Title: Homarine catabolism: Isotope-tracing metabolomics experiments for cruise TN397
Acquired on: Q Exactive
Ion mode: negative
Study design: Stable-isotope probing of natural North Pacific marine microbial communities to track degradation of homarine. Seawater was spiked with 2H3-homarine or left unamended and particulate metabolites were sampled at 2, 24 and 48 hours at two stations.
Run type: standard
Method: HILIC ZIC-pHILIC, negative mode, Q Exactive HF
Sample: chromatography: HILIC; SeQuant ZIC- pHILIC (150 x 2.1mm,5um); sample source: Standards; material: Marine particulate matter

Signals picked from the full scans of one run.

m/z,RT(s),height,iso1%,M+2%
162.0779,425,8.5e5,-,-
213.0893,425,8.3e5,-,-
190.0731,425,8.1e5,-,-
151.0618,425,7.6e5,-,-
160.0511,425,7.5e5,-,-
187.0621,425,7.4e5,-,-
65.9974,425,7.3e5,-,-
191.0935,425,7.1e5,-,-
125.0348,425,6.9e5,-,-
74.9927,425,6.8e5,-,-
164.0823,425,6.5e5,-,-
69.0083,425,6.4e5,-,-
80.9641,430,1.1e6,-,-
91.0291,430,1.8e6,-,-
76.9869,430,9.8e5,-,-
166.0537,433,2.1e6,-,-
103.0283,434,6.9e5,-,-
91.0291,449,1.4e6,-,-
122.9748,449,7.8e5,-,-
244.0499,451,6.6e5,7,-
182.0488,451,1.6e6,8,-
91.0291,453,1.6e6,-,-
95.9512,453,9.3e5,-,-
80.9641,453,8.9e5,-,-
61.9872,456,3.2e6,-,-
155.0091,458,1.3e6,-,-
172.0069,459,8.0e6,7,4
148.0431,459,7.5e5,-,-
61.0167,463,7.5e5,-,-
128.0344,463,5.4e6,6,-
130.0865,463,1.6e6,7,-
61.9872,466,2.8e6,-,-
103.0390,467,7.6e7,5,1
85.0284,467,2.9e6,5,-
155.0092,470,8.3e6,-,-
111.0190,470,7.8e6,4,-
61.9872,475,2.8e6,-,-
80.9641,479,8.2e5,-,-
82.0400,481,8.8e5,-,-
146.0451,483,1.8e6,6,-
61.9872,490,2.8e6,-,-
61.0167,490,6.9e5,-,-
132.0559,496,1.3e6,-,-
91.0291,496,1.4e6,-,-
82.0400,496,1.1e6,-,-
267.0740,499,2.9e6,10,-
132.0558,503,1.1e6,-,-
80.9641,508,9.0e5,-,-
132.0558,511,9.5e5,-,-
80.9157,514,4.3e6,-,-
78.9178,514,3.6e6,-,-
93.0448,516,2.9e6,6,-
137.0348,517,4.7e6,7,1
91.0291,518,1.3e6,-,-
61.9872,524,2.5e6,-,-
132.0559,527,1.2e6,-,-
146.0815,529,8.5e5,-,-
116.0707,529,8.2e5,-,-
80.9641,531,9.7e5,-,-
82.0400,531,8.8e5,-,-
116.0707,533,9.2e5,7,-
109.0397,535,1.8e6,-,-
91.0291,535,1.5e6,-,-
82.0400,535,1.0e6,5,-
132.0559,536,1.2e6,8,3
91.0291,541,1.1e6,-,-
91.0291,546,1.3e6,-,-
82.0399,546,7.6e5,-,-
109.0397,547,1.7e6,-,-
233.1031,547,8.2e5,12,-
71.0127,551,7.9e5,-,-
91.0291,556,1.3e6,-,-
132.0558,556,1.2e6,-,-
128.0708,556,7.5e5,8,-
180.0662,567,1.3e6,12,-
61.9872,568,2.0e6,-,-
96.9687,572,6.0e5,-,-
132.0559,575,1.0e6,-,-
82.0400,575,6.4e5,-,-
61.9871,577,2.2e6,-,-
187.1084,580,2.8e6,10,-
91.0291,580,1.1e6,-,-
74.9927,584,6.8e5,-,-
61.9872,586,2.2e6,-,-
164.0381,588,1.1e6,7,4
82.0400,590,6.2e5,-,-
91.0291,591,1.3e6,-,-
74.9927,593,7.7e5,-,-
132.0558,596,9.6e5,-,-
61.9871,597,2.2e6,-,-
61.9871,600,2.1e6,-,-
103.0390,600,7.9e5,-,-
80.9641,601,1.3e6,-,-
219.0873,602,3.1e6,11,-
383.1150,610,1.2e6,14,4
91.0291,614,8.6e5,-,-
172.9574,619,1.0e6,-,-
74.9927,619,9.1e5,-,-
80.9641,621,9.7e5,-,-
61.9871,623,2.2e6,-,-
132.0558,625,9.3e5,-,-
61.9871,626,2.2e6,-,-
91.0291,626,1.1e6,-,-
160.0609,628,4.1e6,8,-
142.0502,628,6.3e5,-,-
61.9872,629,2.0e6,-,-
103.0390,630,1.2e7,4,-
117.0184,630,3.9e6,5,-
203.0559,630,2.4e6,8,-
85.0284,630,1.2e6,5,-
61.0168,630,7.0e5,-,-
61.0007,632,6.3e5,-,-
82.0400,633,6.2e5,-,-
91.0291,634,1.3e6,-,-
61.9872,640,1.8e6,-,-
82.0400,640,6.6e5,-,-
91.0291,646,1.4e6,-,-
132.0559,646,1.2e6,-,-
91.0291,652,1.1e6,-,-
91.0291,657,1.4e6,-,-
82.0399,657,7.0e5,-,-
61.9872,661,1.9e6,-,-
154.0615,661,8.1e5,-,-
132.0559,666,1.2e6,-,-
90.9703,667,6.8e5,-,-
118.0500,669,1.0e6,-,-
288.1206,670,1.6e6,12,2
94.9795,672,8.3e6,-,-
91.0291,674,1.3e6,-,-
132.0558,674,1.2e6,-,-
82.0400,674,6.2e5,-,-
90.9703,675,6.7e5,-,-
130.0501,681,6.8e5,7,-
61.9872,684,1.9e6,-,-
91.0291,684,1.3e6,-,-
132.0559,684,1.2e6,-,-
80.9641,684,1.2e6,-,-
187.0609,684,9.6e5,-,-
82.0400,685,7.3e5,-,-
173.0450,688,2.3e6,8,-
61.9872,688,2.1e6,-,-
145.0611,694,7.4e5,7,-
91.0291,697,1.3e6,-,-
82.0399,697,6.4e5,-,-
61.9872,699,1.9e6,-,-
80.9641,700,1.1e6,-,-
61.9872,708,1.8e6,-,-
94.9893,709,7.7e5,-,-
76.9869,715,6.9e5,-,-
132.0559,716,9.7e5,-,-
61.9872,721,1.6e6,-,-
91.0291,726,1.7e6,-,-
132.0559,726,1.4e6,-,-
68.0130,726,9.0e5,-,-
82.0400,726,6.8e5,5,-
105.0448,726,6.4e5,-,-
341.1095,730,1.4e6,15,3
61.9872,732,1.7e6,-,-
90.9703,733,9.4e5,-,-
146.0451,739,9.9e5,5,-
82.0399,739,6.2e5,-,-
166.0286,740,2.6e6,3,5
61.9872,740,1.8e6,-,-
82.0400,745,7.5e5,-,-
82.0287,745,6.8e5,-,-
61.0166,747,6.5e5,-,-
61.9872,749,1.6e6,-,-
105.0448,755,6.2e5,-,-
132.0294,757,8.2e5,6,-
90.9703,759,1.1e6,-,-
132.0559,760,1.5e6,-,-
105.0448,760,7.3e5,-,-
136.0508,760,7.0e5,-,-
82.0399,760,6.6e5,-,-
61.9871,767,1.6e6,-,-
82.0399,776,6.5e5,-,-
91.0291,777,1.8e6,-,-
132.0558,777,1.3e6,-,-
82.0287,777,7.5e5,-,-
81.0447,777,7.5e5,-,-
61.9872,778,1.7e6,-,-
117.0183,782,6.7e7,4,1
73.0284,782,4.4e6,4,-
99.0077,782,1.6e6,-,-
61.0006,782,6.9e5,-,-
61.0167,783,6.6e5,-,-
61.9960,784,6.4e5,-,-
80.9641,787,9.0e5,-,-
120.0558,787,7.8e5,-,-
105.0448,787,6.4e5,-,-
145.0135,792,2.2e6,5,-
82.0400,794,7.4e5,-,-
61.9872,796,1.4e6,-,-
61.9871,799,1.3e6,-,-
90.9703,807,1.3e6,-,-
61.9872,813,1.6e6,-,-
115.0027,818,7.8e5,6,-
90.9703,820,1.5e6,-,-
132.0559,820,1.5e6,-,-
121.0510,820,7.6e5,6,-
61.9872,823,1.3e6,-,-
305.0884,823,8.0e5,13,-
122.0350,823,6.5e5,-,-
133.0134,826,4.3e6,4,-
132.0558,829,1.3e6,-,-
81.0447,829,7.0e5,-,-
61.9872,833,1.3e6,-,-
82.0287,835,7.2e5,-,-
107.0353,837,3.1e6,5,-
109.0397,837,2.7e6,-,-
91.0291,837,2.1e6,-,-
65.0133,837,1.9e6,4,-
68.0130,837,1.1e6,-,-
82.0400,837,9.3e5,-,-
136.0508,837,8.2e5,8,-
81.0447,837,7.9e5,6,-
66.0086,837,7.5e5,-,-
148.0509,837,7.3e5,-,-
122.0350,837,7.0e5,8,-
121.0510,837,6.9e5,5,-
76.9869,837,6.4e5,-,-
134.0351,837,6.3e5,-,-
163.0619,837,6.1e5,-,-
145.0512,838,1.2e6,8,-
61.9872,843,1.3e6,-,-
61.9872,849,1.4e6,-,-
80.9641,849,9.4e5,-,-
120.0558,850,8.9e5,-,-
130.0402,850,6.4e5,12,8
106.0400,851,1.2e7,5,-
132.0559,851,1.6e6,-,-
105.0448,851,8.4e5,-,-
131.0355,851,8.1e5,6,23
82.0400,851,7.7e5,-,-
120.0558,858,8.3e5,-,-
130.0402,858,6.2e5,-,-
132.0559,868,9.3e5,9,-
107.0353,869,1.8e6,-,-
82.0400,869,6.5e5,-,-
80.9641,874,8.0e5,-,-
61.9872,877,1.2e6,-,-
91.0291,880,1.5e6,-,-
91.0291,885,8.4e5,-,-
96.9590,902,6.2e6,-,-
61.9872,902,9.9e5,-,-
61.9872,910,9.5e5,-,-
61.9871,927,1.3e6,-,-
80.9641,928,1.1e6,-,-
136.0508,929,6.4e5,-,-
82.0399,929,6.3e5,-,-
82.0287,930,7.4e5,6,-
107.0353,931,2.9e6,-,-
132.0558,931,1.3e6,-,-
61.9872,931,1.2e6,-,-
105.0448,931,7.0e5,-,-
173.0086,932,5.1e6,7,2
129.0184,932,1.7e6,6,-
85.0284,932,9.9e5,7,-
80.9641,932,8.9e5,-,-
111.0078,932,6.7e5,-,-
132.0558,942,1.2e6,-,-
191.0194,946,6.4e5,-,-
82.0287,948,7.0e5,-,-
82.0399,948,6.5e5,-,-
61.9872,950,1.2e6,-,-
132.0559,951,1.3e6,-,-
105.0448,951,6.3e5,-,-
82.0400,955,8.2e5,-,-
120.0557,955,6.8e5,-,-
81.0447,955,6.2e5,-,-
61.9872,960,1.1e6,-,-
61.9872,971,1.2e6,-,-
76.9869,979,6.6e5,-,-
122.0350,984,7.8e5,-,-
82.0287,984,7.7e5,-,-
82.0400,984,7.3e5,-,-
66.0086,984,6.8e5,-,-
121.0510,984,6.2e5,-,-
65.0133,985,1.8e6,-,-
136.0508,985,8.3e5,-,-
116.9276,985,8.1e5,-,-
81.0447,985,6.9e5,-,-
90.0087,986,7.0e5,-,-
120.0558,987,7.4e5,9,-
105.0448,987,7.2e5,-,-
91.0291,988,2.0e6,-,-
145.0512,988,1.1e6,-,-
131.0355,988,8.1e5,7,-
80.9641,989,7.6e5,-,-
106.0400,997,1.0e7,-,-
109.0397,997,2.7e6,-,-
132.0559,997,1.6e6,-,-
68.0130,997,1.2e6,-,-
163.0619,997,6.4e5,10,-
130.0402,998,6.0e5,-,-
82.0287,999,7.3e5,6,-
134.0351,999,6.7e5,6,-
82.0400,1000,8.4e5,-,-
148.0509,1000,7.6e5,-,-
81.0447,1000,7.3e5,-,-
116.9276,1006,9.2e5,-,-
80.9641,1012,7.5e5,-,-
61.9872,1013,1.0e6,-,-
116.9276,1028,1.2e6,-,-
61.9871,1034,9.6e5,-,-
61.9871,1044,8.7e5,-,-
116.9276,1045,1.1e6,-,-
61.9871,1048,9.3e5,-,-
68.0130,1052,9.9e5,-,-
91.0291,1053,1.4e6,-,-
61.9871,1053,1.1e6,-,-
80.9641,1055,7.9e5,-,-
132.0558,1057,1.2e6,-,-
116.9276,1059,6.9e5,-,-
76.9869,1068,8.5e5,-,-
81.0447,1071,6.6e5,-,-
122.0350,1071,6.4e5,-,-
120.0557,1072,6.5e5,-,-
61.9871,1073,1.1e6,-,-
61.9872,1078,1.1e6,-,-
80.9641,1081,8.2e5,-,-
61.0166,1088,6.6e5,-,-
105.0448,1093,7.4e5,-,-
122.0350,1093,7.3e5,-,-
136.0508,1094,8.4e5,10,-
120.0557,1094,6.9e5,-,-
61.9871,1095,9.8e5,-,-
61.9871,1108,9.2e5,-,-
82.0287,1109,8.1e5,4,-
66.0085,1109,7.4e5,-,-
61.9871,1117,1.0e6,-,-
136.0508,1118,7.2e5,-,-
82.0287,1118,7.0e5,-,-
76.9869,1119,7.2e5,-,-
61.9871,1124,8.8e5,-,-
105.0448,1128,6.6e5,-,-
118.9412,1132,6.4e5,-,-
120.0557,1133,6.5e5,-,-
238.8918,1135,1.5e6,-,-
118.9412,1135,6.9e5,-,-
82.0287,1141,8.3e5,-,-
82.0399,1142,7.5e5,-,-
120.0557,1142,7.1e5,-,-
61.9871,1145,1.0e6,-,-
105.0448,1146,7.3e5,-,-
93.0083,1146,6.5e5,-,-
61.9871,1148,9.9e5,-,-
76.9869,1150,9.0e5,-,-
80.9641,1156,9.0e5,-,-
81.0447,1159,8.1e5,6,-
82.0399,1159,7.0e5,-,-
80.9641,1161,8.7e5,-,-
90.9703,1162,1.8e6,-,-
122.0350,1162,9.1e5,-,-
66.0086,1163,9.6e5,-,-
76.9869,1163,8.3e5,-,-
61.9872,1166,1.0e6,-,-
110.0349,1169,6.0e5,5,-
145.0512,1170,1.1e6,-,-
82.0287,1170,8.6e5,-,-
82.0399,1170,7.3e5,-,-
105.0448,1170,7.1e5,-,-
134.0351,1170,6.8e5,9,-
90.9703,1173,1.8e6,-,-
61.9872,1173,9.5e5,-,-
82.0399,1175,7.0e5,-,-
134.0351,1178,6.2e5,-,-
61.9872,1185,9.5e5,-,-
106.0400,1189,1.1e7,5,1
107.0353,1189,3.1e6,4,-
136.0508,1189,1.2e6,-,-
122.0350,1189,1.0e6,-,-
82.0287,1189,9.3e5,-,-
82.0399,1189,8.6e5,-,-
134.0351,1189,8.5e5,-,-
120.0557,1189,7.9e5,7,5
105.0448,1189,7.5e5,-,-
118.0401,1189,6.8e5,9,-
121.0510,1189,6.6e5,6,-
93.0083,1189,6.5e5,-,-
130.0401,1189,6.0e5,-,-
80.9640,1191,7.8e5,-,-
90.9703,1192,1.8e6,-,-
76.9869,1196,1.0e6,-,-
61.9871,1197,1.0e6,-,-
61.0007,1199,6.1e5,-,-
82.0287,1206,8.3e5,-,-
105.0448,1207,7.8e5,-,-
120.0557,1207,7.2e5,-,-
105.0448,1223,7.0e5,-,-
61.9871,1224,9.8e5,-,-
80.9641,1236,7.7e5,-,-
132.0558,1238,1.5e6,-,-
82.0287,1238,9.3e5,-,-
122.0350,1238,9.3e5,-,-
136.0508,1238,8.7e5,-,-
105.0448,1238,7.9e5,-,-
134.0351,1238,7.3e5,-,-
120.0557,1238,7.1e5,-,-
122.0350,1245,8.4e5,-,-
